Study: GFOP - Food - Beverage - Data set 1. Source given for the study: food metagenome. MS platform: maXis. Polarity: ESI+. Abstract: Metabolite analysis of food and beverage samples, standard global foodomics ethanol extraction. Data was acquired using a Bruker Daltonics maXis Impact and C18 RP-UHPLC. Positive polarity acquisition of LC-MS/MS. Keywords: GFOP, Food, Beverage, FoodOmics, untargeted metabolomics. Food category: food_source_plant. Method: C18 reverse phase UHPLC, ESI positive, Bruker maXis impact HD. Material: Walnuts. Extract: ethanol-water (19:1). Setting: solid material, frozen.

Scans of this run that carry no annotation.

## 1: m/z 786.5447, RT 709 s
++++ [above 50% of base peak]	124.0889
+++ [15-50%]	123.0942,125.0847,551.3365,607.3971,663.4640
++ [4-15%]	495.2726,552.3370,608.4011,664.4667
+ [below 4%]	126.0850,127.0876,496.2758,553.3420

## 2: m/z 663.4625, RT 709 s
++++ [above 50% of base peak]	495.2727,551.3358
+++ [15-50%]	439.2083,496.2762,552.3405,607.3997,608.3998,663.4609
++ [4-15%]	383.1474,440.2144,497.2779,553.3424,609.4036

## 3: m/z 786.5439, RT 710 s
++++ [above 50% of base peak]	124.0889
+++ [15-50%]	123.0939,125.0845,551.3365,607.3990,663.4618
++ [4-15%]	495.2721,552.3359,608.4036,664.4679
+ [below 4%]	126.0823,127.0901,496.2768,665.4666

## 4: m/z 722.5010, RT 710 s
++++ [above 50% of base peak]	685.4448
+++ [15-50%]	495.2733,551.3356,607.3990,663.4611,686.4480
++ [4-15%]	496.2781,552.3405,608.4024,664.4667
+ [below 4%]	439.2076,609.4048,665.4617

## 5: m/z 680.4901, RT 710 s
++++ [above 50% of base peak]	495.2734,551.3364,607.3987,663.4618
+++ [15-50%]	496.2774,552.3384,608.4011,664.4647,677.4132
++ [4-15%]	439.2099,553.3405,609.3996,665.4621,678.4169

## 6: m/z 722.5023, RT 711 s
++++ [above 50% of base peak]	685.4449
+++ [15-50%]	495.2729,551.3365,607.3980,663.4604,686.4465
++ [4-15%]	496.2748,552.3398,608.4044,664.4634
+ [below 4%]	439.2054,609.4052

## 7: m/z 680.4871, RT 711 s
++++ [above 50% of base peak]	495.2746,551.3338,607.3969
+++ [15-50%]	496.2755,552.3381,608.4018,663.4601,664.4692,665.4597,677.4156,678.4070
++ [4-15%]	439.2111,440.2139,678.4643

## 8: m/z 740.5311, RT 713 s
++++ [above 50% of base peak]	599.5103
+++ [15-50%]	600.5147
++ [4-15%]	263.2411,337.2786,601.5178
+ [below 4%]	109.1044,149.1353,163.1519,306.2805,459.1908,737.4764

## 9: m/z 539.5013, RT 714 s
++++ [above 50% of base peak]	282.2835,522.4723
+++ [15-50%]	283.2867,510.4738,511.4784,523.4749,536.6198,537.2498
++ [4-15%]	160.0775,281.3003,299.3095,524.4860,536.3267,537.6191

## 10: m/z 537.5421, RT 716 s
++++ [above 50% of base peak]	282.2828
+++ [15-50%]	281.2983,283.2856,299.3094
++ [4-15%]	300.3095,510.4740,522.4727,535.3328,537.5410
+ [below 4%]	284.2889,523.4755

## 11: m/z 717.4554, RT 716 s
++++ [above 50% of base peak]	597.4937,599.5099,619.4777,621.4926
+++ [15-50%]	120.9685,573.4949,574.4985,598.4976,600.5151,620.4833,622.4972,717.4562
++ [4-15%]	263.2428,439.2294

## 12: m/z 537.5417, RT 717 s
++++ [above 50% of base peak]	282.2834
+++ [15-50%]	281.2989,283.2864,299.3095
++ [4-15%]	522.4734
+ [below 4%]	284.2915,300.3125,510.4729,537.5435

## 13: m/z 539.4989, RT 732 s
++++ [above 50% of base peak]	522.4727
+++ [15-50%]	282.2836,510.4718,511.4756,523.4753
++ [4-15%]	160.0771,281.3001,299.3096,508.4610,524.4757,537.2547,539.5023
+ [below 4%]	536.6136,537.6163

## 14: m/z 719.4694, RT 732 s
++++ [above 50% of base peak]	599.5087,621.4921,719.4696
+++ [15-50%]	120.9670,263.2395,600.5154,619.4733,622.4923,623.4932
++ [4-15%]	439.2242,597.4910,601.5167,620.4838,717.4525

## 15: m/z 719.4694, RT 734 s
++++ [above 50% of base peak]	599.5095,621.4930,719.4677
+++ [15-50%]	120.9666,600.5117,622.4965
++ [4-15%]	263.2396,457.2418,597.4971,601.5189,619.4728,620.4777,623.4979,717.4442

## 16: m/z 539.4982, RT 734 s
++++ [above 50% of base peak]	522.4733
+++ [15-50%]	282.2824,510.4717,511.4751,523.4744
++ [4-15%]	160.0771,524.4786,536.6186
+ [below 4%]	174.0925,508.4569,512.4764,537.2594,537.6246,539.4974

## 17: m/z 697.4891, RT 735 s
++++ [above 50% of base peak]	599.5112
+++ [15-50%]	263.2412,337.2747,600.5143
++ [4-15%]	109.0987,155.0096,245.2295,261.2192,335.2652,338.2812,596.4832,597.5012,598.4966,601.5165

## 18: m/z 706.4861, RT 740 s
++++ [above 50% of base peak]	706.1532,706.4904,706.8231
++ [4-15%]	705.4697,706.0578

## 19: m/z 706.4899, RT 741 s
++++ [above 50% of base peak]	706.4883
++ [4-15%]	409.7831

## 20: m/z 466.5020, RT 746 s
++++ [above 50% of base peak]	466.5018
++ [4-15%]	242.2487,256.2649
+ [below 4%]	228.2379,270.2806

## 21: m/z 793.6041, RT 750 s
++++ [above 50% of base peak]	793.6011
+++ [15-50%]	513.3641
++ [4-15%]	195.1013,491.3713,621.4846,791.4863

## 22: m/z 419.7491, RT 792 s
++++ [above 50% of base peak]	163.0154,184.0740,334.1698
+++ [15-50%]	86.0978,125.0005,157.0155,174.9897,185.0109,189.0059,191.0031,203.0212,225.0424,335.1668,352.1799

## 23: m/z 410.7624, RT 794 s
++++ [above 50% of base peak]	337.2054
+++ [15-50%]	319.1949,338.2087,355.2155
++ [4-15%]	86.0970,125.0000,163.0157,184.0743,198.9683,216.9805,320.1999
+ [below 4%]	317.1779,335.1891,356.2191

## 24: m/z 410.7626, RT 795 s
++++ [above 50% of base peak]	337.2053
+++ [15-50%]	319.1946,338.2082
++ [4-15%]	86.0971,125.0005,163.0168,184.0739,216.9803,320.1977,335.1899,355.2162
+ [below 4%]	180.9574,198.9693,339.2139

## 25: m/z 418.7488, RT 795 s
++++ [above 50% of base peak]	335.1671
+++ [15-50%]	86.0977,125.0006,163.0152,184.0736,333.1526,336.1703,351.1637,353.1780
++ [4-15%]	181.0259,189.0055,255.0680,331.1350,334.1609

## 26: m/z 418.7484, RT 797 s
++++ [above 50% of base peak]	335.1671
+++ [15-50%]	124.9999,163.0152,184.0735,333.1510,336.1713,351.1670
++ [4-15%]	86.0968,181.0256,255.0651,256.0019,331.1369,334.1631,353.1761
